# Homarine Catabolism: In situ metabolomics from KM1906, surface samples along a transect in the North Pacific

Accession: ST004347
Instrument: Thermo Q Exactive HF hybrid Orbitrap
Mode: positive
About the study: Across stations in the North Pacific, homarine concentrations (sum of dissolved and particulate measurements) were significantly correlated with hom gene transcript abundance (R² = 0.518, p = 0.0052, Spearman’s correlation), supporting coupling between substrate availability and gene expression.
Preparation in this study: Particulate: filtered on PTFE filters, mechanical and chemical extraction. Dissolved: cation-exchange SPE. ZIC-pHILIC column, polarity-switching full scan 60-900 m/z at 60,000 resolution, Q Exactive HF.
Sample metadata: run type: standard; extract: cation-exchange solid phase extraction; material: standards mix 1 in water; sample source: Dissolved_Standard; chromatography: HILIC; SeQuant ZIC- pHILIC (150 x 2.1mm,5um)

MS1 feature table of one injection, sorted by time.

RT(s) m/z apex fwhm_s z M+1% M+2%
346 61.085 8.5e4 16 - - -
346 198.128 2.9e4 33 - - -
346 91.051 2.4e4 16 - - -
346 113.071 2.3e4 15 - - -
347 91.042 4.0e4 72 - - -
347 128.144 2.9e4 44 - - -
347 186.185 2.9e4 19 - - -
347 295.028 1.7e4 6 - - -
348 335.978 5.4e4 60 - - -
348 159.030 3.4e4 16 - - -
348 129.102 3.2e4 46 - - -
348 213.160 3.1e4 12 - - -
348 288.014 2.5e4 42 - - -
348 234.097 2.2e4 8 - - -
348 137.107 1.9e4 21 - - -
348 186.197 1.9e4 12 - - -
348 355.935 1.8e4 15 - - -
349 290.269 6.0e4 93 - - -
349 138.066 2.9e4 59 - - -
349 313.176 2.6e4 41 - - -
349 360.180 2.5e4 13 - - -
349 168.092 2.2e4 16 - - -
349 311.021 2.1e4 8 - - -
350 340.268 7.1e4 81 - - -
350 118.123 4.0e4 47 - - -
350 140.144 3.1e4 40 - - -
350 243.207 2.4e4 16 - - -
350 350.326 2.2e4 5 - - -
350 521.359 2.2e4 16 - - -
350 478.865 2.1e4 21 - - -
351 156.138 5.2e4 85 - - -
351 342.107 5.1e4 54 - - -
351 89.080 4.2e4 5 - - -
351 98.985 3.6e4 77 - - -
351 156.991 2.9e4 15 - - -
351 198.185 2.5e4 26 - - -
351 314.147 2.4e4 24 - - -
351 318.301 2.2e4 14 - - -
352 339.088 3.1e4 16 - - -
352 316.015 2.8e4 20 - - -
352 117.139 2.1e4 28 - - -
352 413.052 1.9e4 8 - - -
352 157.170 1.8e4 19 - - -
353 207.018 4.9e4 106 - - -
353 355.369 3.1e4 26 - - -
353 274.122 2.9e4 16 - - -
353 95.086 2.3e4 40 - - -
354 482.013 2.6e4 6 - - -
354 190.087 2.4e4 21 - - -
354 343.154 2.4e4 10 - - -
354 226.024 2.3e4 20 - - -
354 168.158 1.8e4 10 - - -
354 316.285 1.7e4 5 - - -
355 297.041 3.5e4 15 - - -
355 84.058 2.3e4 10 - - -
355 193.095 2.2e4 34 - - -
355 121.072 6.1e4 18 - - -
355 189.114 5.3e4 33 - - -
355 172.153 3.6e4 49 - - -
355 117.111 3.5e4 37 - - -
355 460.269 2.1e4 11 - - -
355 183.150 2.0e4 25 - - -
355 473.113 1.7e4 9 - - -
356 144.081 7.3e4 19 - - -
356 398.374 4.6e4 21 - - -
356 227.273 3.4e4 29 - - -
356 225.135 3.1e4 90 - - -
356 121.078 2.6e4 11 - - -
356 438.379 2.1e4 26 - - -
357 294.952 9.6e4 84 - - -
357 141.114 9.5e4 27 - - -
357 354.099 4.2e4 17 - - -
357 467.119 2.8e4 58 - - -
357 199.054 2.5e4 14 - - -
358 367.094 7.0e4 41 - - -
358 149.060 6.4e4 40 - - -
358 202.180 3.0e4 52 - - -
358 179.064 2.6e4 41 - - -
358 165.139 2.4e4 7 - - -
358 137.108 2.3e4 5 - - -
359 109.076 2.9e4 25 - - -
359 114.105 2.8e4 44 - - -
359 428.276 2.7e4 29 - - -
359 86.032 2.2e4 6 - - -
359 180.102 2.2e4 9 - - -
360 140.107 5.7e4 80 - - -
360 84.058 2.7e4 9 - - -
360 216.067 2.4e4 8 - - -
361 416.067 6.7e4 27 - - -
361 115.095 4.0e4 68 - - -
361 191.164 3.2e4 22 - - -
361 218.211 2.4e4 7 - - -
362 397.111 6.2e4 26 - - -
362 207.113 5.2e4 27 - - -
362 708.512 4.5e4 75 - - -
362 171.138 3.4e4 29 - - -
362 236.114 3.1e4 9 - - -
362 357.099 3.1e4 23 - - -
362 208.170 2.7e4 13 - - -
362 302.306 2.4e4 4 - - -
